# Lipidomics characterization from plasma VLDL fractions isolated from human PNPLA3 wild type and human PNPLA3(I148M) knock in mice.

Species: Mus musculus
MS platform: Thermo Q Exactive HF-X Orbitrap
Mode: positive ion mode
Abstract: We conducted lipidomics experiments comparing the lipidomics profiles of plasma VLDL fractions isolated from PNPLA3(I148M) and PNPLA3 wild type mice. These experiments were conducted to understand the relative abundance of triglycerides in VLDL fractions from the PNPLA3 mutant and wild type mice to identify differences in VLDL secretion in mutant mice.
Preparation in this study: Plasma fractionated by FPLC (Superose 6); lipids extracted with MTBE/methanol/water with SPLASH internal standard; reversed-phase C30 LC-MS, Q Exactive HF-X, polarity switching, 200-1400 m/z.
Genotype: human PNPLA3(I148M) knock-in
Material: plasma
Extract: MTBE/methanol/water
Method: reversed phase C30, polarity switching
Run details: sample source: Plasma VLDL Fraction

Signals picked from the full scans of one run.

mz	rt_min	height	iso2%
999.830	22.12	1.8e5	-
744.675	22.12	1.8e5	-
219.706	22.12	1.5e5	-
323.183	22.12	1.5e5	-
1001.887	22.14	4.9e5	-
645.666	22.14	2.4e5	-
392.288	22.14	1.1e5	-
374.303	22.15	4.8e5	-
408.332	22.15	1.9e5	-
327.178	22.15	1.8e5	-
331.209	22.15	1.8e5	-
261.196	22.15	1.5e5	-
440.385	22.15	1.2e5	-
982.878	22.17	4.3e5	-
915.779	22.17	2.6e5	-
453.398	22.17	1.8e5	-
407.335	22.17	1.7e5	-
332.149	22.17	1.7e5	-
204.124	22.17	1.6e5	-
212.139	22.17	1.6e5	-
214.180	22.17	1.5e5	-
297.167	22.17	1.4e5	-
213.110	22.18	4.3e5	-
281.122	22.18	3.5e5	-
981.863	22.18	2.0e5	-
217.120	22.18	1.6e5	-
339.178	22.18	1.5e5	-
251.125	22.18	1.4e5	-
798.720	22.18	1.3e5	-
740.578	22.20	1.7e5	-
255.218	22.20	1.7e5	-
686.440	22.20	1.6e5	-
517.257	22.21	4.4e5	-
705.591	22.21	2.5e5	-
320.256	22.21	1.9e5	-
263.187	22.21	1.5e5	-
717.724	22.23	1.7e5	-
913.841	22.23	1.6e5	-
542.427	22.24	1.8e5	-
301.126	22.24	1.7e5	-
301.162	22.24	1.7e5	-
325.198	22.24	1.5e5	-
207.149	22.24	1.3e5	-
215.079	22.26	4.3e5	-
341.266	22.26	3.6e5	-
910.790	22.26	1.8e5	-
210.085	22.26	1.8e5	-
272.186	22.26	1.4e5	-
617.636	22.26	1.3e5	-
551.241	22.27	3.0e5	-
409.198	22.27	2.0e5	-
549.537	22.27	1.5e5	-
213.171	22.27	1.2e5	-
970.882	22.29	2.4e5	-
277.202	22.29	1.6e5	-
549.482	22.29	1.5e5	-
757.693	22.29	1.5e5	-
886.823	22.30	4.8e5	-
266.148	22.30	2.2e5	-
914.854	22.30	2.0e5	-
335.978	22.30	1.5e5	-
354.285	22.30	1.3e5	-
942.848	22.32	2.2e5	-
466.376	22.32	1.7e5	-
240.108	22.32	1.5e5	-
343.246	22.32	1.4e5	-
245.161	22.32	1.3e5	-
414.270	22.32	1.3e5	-
336.202	22.32	1.3e5	-
327.301	22.32	1.2e5	-
333.188	22.33	4.1e5	-
475.394	22.33	1.5e5	-
357.152	22.33	1.5e5	-
897.791	22.35	2.1e5	-
841.763	22.35	1.9e5	-
946.873	22.38	2.6e5	-
911.776	22.38	2.2e5	-
893.793	22.38	2.1e5	-
221.101	22.38	2.0e5	-
222.135	22.38	1.7e5	-
268.102	22.39	2.8e5	-
537.525	22.39	2.1e5	-
673.697	22.39	2.1e5	-
591.567	22.39	1.9e5	-
518.260	22.39	1.8e5	-
221.176	22.39	1.6e5	-
1029.918	22.39	1.3e5	-
310.310	22.39	1.3e5	-
207.085	22.41	3.8e5	-
227.100	22.41	3.7e5	-
759.673	22.41	3.7e5	-
283.224	22.41	3.1e5	-
982.880	22.41	3.0e5	-
686.439	22.41	1.7e5	-
981.867	22.41	1.7e5	-
225.207	22.41	1.2e5	-
443.334	22.42	2.8e5	-
270.142	22.42	2.2e5	-
565.557	22.42	1.8e5	-
249.156	22.42	1.6e5	-
325.260	22.42	1.5e5	-
240.108	22.42	1.5e5	-
1000.904	22.42	1.5e5	-
867.779	22.44	4.4e5	-
1003.902	22.44	3.4e5	-
390.298	22.44	2.7e5	-
990.883	22.44	2.2e5	-
321.264	22.44	1.6e5	-
329.157	22.44	1.5e5	-
766.718	22.45	2.5e5	-
329.194	22.45	2.0e5	-
257.136	22.45	1.8e5	-
1126.122	22.45	1.6e5	-
311.208	22.45	1.4e5	-
232.165	22.45	1.2e5	-
268.140	22.47	1.6e5	-
202.144	22.47	1.6e5	-
406.293	22.48	2.2e5	-
286.238	22.48	1.9e5	-
323.145	22.48	1.6e5	-
304.121	22.48	1.5e5	-
241.070	22.48	1.4e5	-
271.176	22.48	1.4e5	-
914.855	22.50	4.3e5	-
829.799	22.50	1.8e5	-
956.866	22.51	3.2e5	-
970.883	22.51	2.0e5	-
769.693	22.51	1.8e5	-
210.085	22.51	1.7e5	-
1071.939	22.51	1.6e5	-
787.689	22.52	2.1e5	-
331.209	22.52	1.7e5	-
207.149	22.52	1.5e5	-
301.162	22.52	1.4e5	-
278.160	22.52	1.4e5	-
960.886	22.54	4.9e5	-
977.887	22.54	3.8e5	-
743.678	22.54	2.0e5	-
740.702	22.54	1.9e5	-
1029.919	22.54	1.7e5	-
680.579	22.55	3.2e5	-
287.147	22.55	2.0e5	-
547.289	22.55	1.8e5	-
372.280	22.55	1.6e5	-
309.153	22.55	1.4e5	-
249.133	22.55	1.2e5	-
299.110	22.57	3.7e5	-
215.175	22.57	1.9e5	-
229.105	22.57	1.3e5	-
421.364	22.57	1.3e5	-
561.572	22.58	1.8e5	-
332.149	22.58	1.4e5	-
272.155	22.60	3.1e5	-
761.672	22.60	2.5e5	-
356.285	22.60	2.0e5	-
288.130	22.60	1.7e5	-
345.188	22.60	1.6e5	-
437.193	22.61	2.6e5	-
943.809	22.61	1.6e5	-
814.715	22.63	2.4e5	-
993.068	22.63	1.9e5	-
220.106	22.63	1.7e5	-
947.882	22.64	2.5e5	-
941.871	22.64	2.1e5	-
876.840	22.64	1.8e5	-
265.202	22.64	1.6e5	-
425.287	22.64	1.6e5	-
499.404	22.64	1.5e5	-
275.123	22.66	5.0e5	-
751.633	22.66	2.0e5	-
740.578	22.66	1.8e5	-
266.196	22.66	1.8e5	-
385.293	22.66	1.7e5	-
221.176	22.66	1.7e5	-
360.324	22.66	1.7e5	-
343.224	22.66	1.7e5	-
248.112	22.66	1.7e5	-
297.167	22.66	1.4e5	-
266.173	22.67	3.1e5	-
524.367	22.67	2.1e5	-
311.256	22.67	1.8e5	-
222.135	22.67	1.4e5	-
293.172	22.67	1.4e5	-
443.183	22.69	4.2e5	-
735.638	22.69	1.7e5	-
310.112	22.69	1.1e5	-
311.183	22.70	1.8e5	-
745.755	22.70	1.7e5	-
686.440	22.70	1.7e5	-
233.079	22.72	2.5e5	-
972.896	22.72	2.3e5	-
1021.099	22.72	2.1e5	-
1049.131	22.72	2.1e5	-
354.285	22.72	1.2e5	-
323.145	22.73	1.8e5	-
757.693	22.73	1.7e5	-
288.130	22.73	1.5e5	-
411.351	22.75	4.7e5	-
510.404	22.75	3.1e5	-
968.884	22.75	3.1e5	-
915.856	22.75	2.6e5	-
1127.125	22.75	1.6e5	-
213.160	22.76	4.9e5	-
493.473	22.76	4.8e5	-
271.227	22.76	4.8e5	-
227.212	22.76	4.6e5	-
231.094	22.76	3.7e5	-
219.086	22.76	3.7e5	-
505.509	22.76	3.3e5	-
591.568	22.76	3.2e5	-
256.227	22.76	2.3e5	-
246.120	22.76	2.3e5	-
1042.027	22.76	2.3e5	-
279.158	22.76	2.2e5	-
360.181	22.76	2.2e5	-
730.658	22.76	2.2e5	-
204.124	22.76	2.2e5	-
213.087	22.76	2.1e5	-
239.127	22.77	4.7e5	-
265.091	22.77	4.1e5	-
339.051	22.77	3.7e5	-
637.625	22.77	3.1e5	-
351.330	22.77	3.0e5	-
224.835	22.77	2.5e5	-
248.124	22.77	2.4e5	-
1000.902	22.77	2.3e5	-
248.187	22.77	2.2e5	-
291.254	22.77	2.1e5	-
996.989	22.77	1.9e5	-
207.211	22.77	1.8e5	-
213.171	22.77	1.8e5	-
343.154	22.77	1.7e5	-
211.097	22.77	1.7e5	-
211.169	22.77	1.7e5	-
217.195	22.79	4.7e5	-
261.258	22.79	4.6e5	-
205.195	22.79	4.0e5	-
679.635	22.79	3.7e5	-
537.506	22.79	3.5e5	-
313.288	22.79	3.5e5	-
521.505	22.79	3.2e5	-
245.226	22.79	3.0e5	-
285.257	22.79	2.8e5	-
714.659	22.79	2.7e5	-
1025.991	22.79	2.7e5	-
724.516	22.79	2.6e5	-
272.970	22.79	2.5e5	-
408.332	22.79	2.5e5	-
638.628	22.79	2.4e5	-
371.315	22.79	2.4e5	-
509.475	22.79	2.4e5	-
469.393	22.79	2.4e5	-
876.799	22.79	2.3e5	-
214.180	22.79	2.1e5	-
364.305	22.79	2.1e5	-
212.139	22.79	2.0e5	-
327.302	22.79	1.9e5	-
446.342	22.79	1.8e5	-
381.340	22.79	1.8e5	-
212.195	22.79	1.7e5	-
269.211	22.79	1.7e5	-
666.604	22.79	1.6e5	-
254.169	22.79	1.6e5	-
255.218	22.79	1.6e5	-
731.706	22.79	1.6e5	-
251.125	22.79	1.6e5	-
219.124	22.79	1.5e5	-
561.572	22.79	1.3e5	-
419.316	22.80	4.4e5	-
278.269	22.80	4.2e5	-
244.166	22.80	3.6e5	-
723.512	22.80	3.5e5	-
313.996	22.80	3.1e5	-
306.300	22.80	2.9e5	-
332.149	22.80	2.8e5	-
384.347	22.80	2.4e5	-
217.120	22.80	2.4e5	-
288.253	22.80	2.3e5	-
208.169	22.80	2.3e5	-
717.725	22.80	2.3e5	-
453.325	22.80	2.2e5	-
235.242	22.80	2.1e5	-
201.076	22.80	2.0e5	-
563.535	22.80	2.0e5	-
329.245	22.80	2.0e5	-
371.102	22.80	1.8e5	-
477.478	22.80	1.8e5	-
285.192	22.80	1.6e5	-
336.326	22.82	4.5e5	-
209.154	22.82	3.6e5	-
995.985	22.82	2.0e5	-
268.140	22.82	1.8e5	-
420.347	22.82	1.6e5	-
272.186	22.82	1.5e5	-
290.234	22.83	3.8e5	-
294.155	22.83	2.8e5	-
420.332	22.83	2.5e5	-
310.310	22.83	2.4e5	-
533.541	22.83	2.2e5	-
496.385	22.83	2.2e5	-
549.538	22.83	2.0e5	-
321.264	22.83	1.9e5	-
283.187	22.83	1.8e5	-
567.492	22.83	1.7e5	-
293.172	22.83	1.7e5	-
203.139	22.85	3.7e5	-
210.099	22.85	2.2e5	-
361.033	22.85	2.1e5	-
1012.926	22.85	2.1e5	-
549.482	22.85	2.0e5	-
894.849	22.86	4.8e5	-
565.557	22.86	2.8e5	-
335.978	22.86	1.4e5	-
946.880	22.88	3.6e5	-
859.761	22.88	1.8e5	-
1049.131	22.88	1.5e5	-
895.810	22.89	2.9e5	-
262.050	22.89	2.4e5	-
769.692	22.89	1.9e5	-
1154.153	22.89	1.4e5	-
296.171	22.89	1.3e5	-
752.521	22.91	2.8e5	-
444.324	22.91	2.6e5	-
202.144	22.91	1.4e5	-
992.903	22.92	3.6e5	-
453.398	22.92	1.4e5	-
212.159	22.92	1.3e5	-
787.688	22.94	2.0e5	-
235.118	22.94	1.4e5	-
1155.156	22.94	1.4e5	-
413.266	22.95	4.7e5	-
329.194	22.95	1.6e5	-
228.146	22.95	1.3e5	-
209.165	22.95	1.3e5	-
987.914	22.97	3.0e5	-
263.082	22.97	1.9e5	-
337.234	22.97	1.6e5	-
878.855	22.98	2.0e5	-
743.677	22.98	2.0e5	-
210.085	22.98	1.7e5	-
276.157	22.98	1.7e5	-
257.136	22.98	1.5e5	-
238.191	22.98	1.4e5	-
323.183	22.98	1.3e5	-
238.116	22.98	1.2e5	-
261.196	22.99	1.8e5	-
288.130	22.99	1.7e5	-
305.157	22.99	1.4e5	-
267.143	22.99	1.4e5	-
245.136	22.99	1.3e5	-
986.907	23.01	4.2e5	-
1022.102	23.01	1.6e5	-
263.187	23.01	1.3e5	-
966.040	23.03	1.4e5	-
335.978	23.03	1.2e5	-
966.886	23.04	3.5e5	-
875.755	23.04	2.0e5	-
686.440	23.04	2.0e5	-
205.075	23.04	1.6e5	-
533.541	23.04	1.4e5	-
524.367	23.06	1.7e5	-
1127.124	23.06	1.6e5	-
264.181	23.06	1.4e5	-
293.172	23.06	1.3e5	-
480.392	23.06	1.3e5	-
419.315	23.07	1.6e5	-
365.155	23.07	1.2e5	-
202.144	23.08	1.6e5	-
332.149	23.08	1.6e5	-
390.298	23.10	2.5e5	-
852.839	23.10	1.8e5	-
969.892	23.10	1.7e5	-
453.398	23.10	1.5e5	-
209.165	23.10	1.4e5	-
218.108	23.10	1.4e5	-
243.170	23.10	1.4e5	-
600.469	23.10	1.2e5	-
937.006	23.10	1.1e5	-
970.916	23.12	2.4e5	-
340.332	23.12	2.4e5	-
286.238	23.12	1.9e5	-
432.281	23.12	1.8e5	-
965.037	23.12	1.7e5	-
547.289	23.12	1.7e5	-
522.509	23.12	1.4e5	-
245.161	23.12	1.2e5	-
249.096	23.12	1.2e5	-
247.155	23.12	1.1e5	-
234.171	23.12	1.1e5	-
257.136	23.13	1.8e5	-
407.335	23.13	1.6e5	-
293.197	23.13	1.6e5	-
224.835	23.13	1.5e5	-
466.376	23.13	1.4e5	-
367.171	23.13	1.4e5	-
375.307	23.13	1.4e5	-
339.214	23.13	1.3e5	-
429.319	23.13	1.2e5	-
343.246	23.14	1.8e5	-
341.230	23.14	1.6e5	-
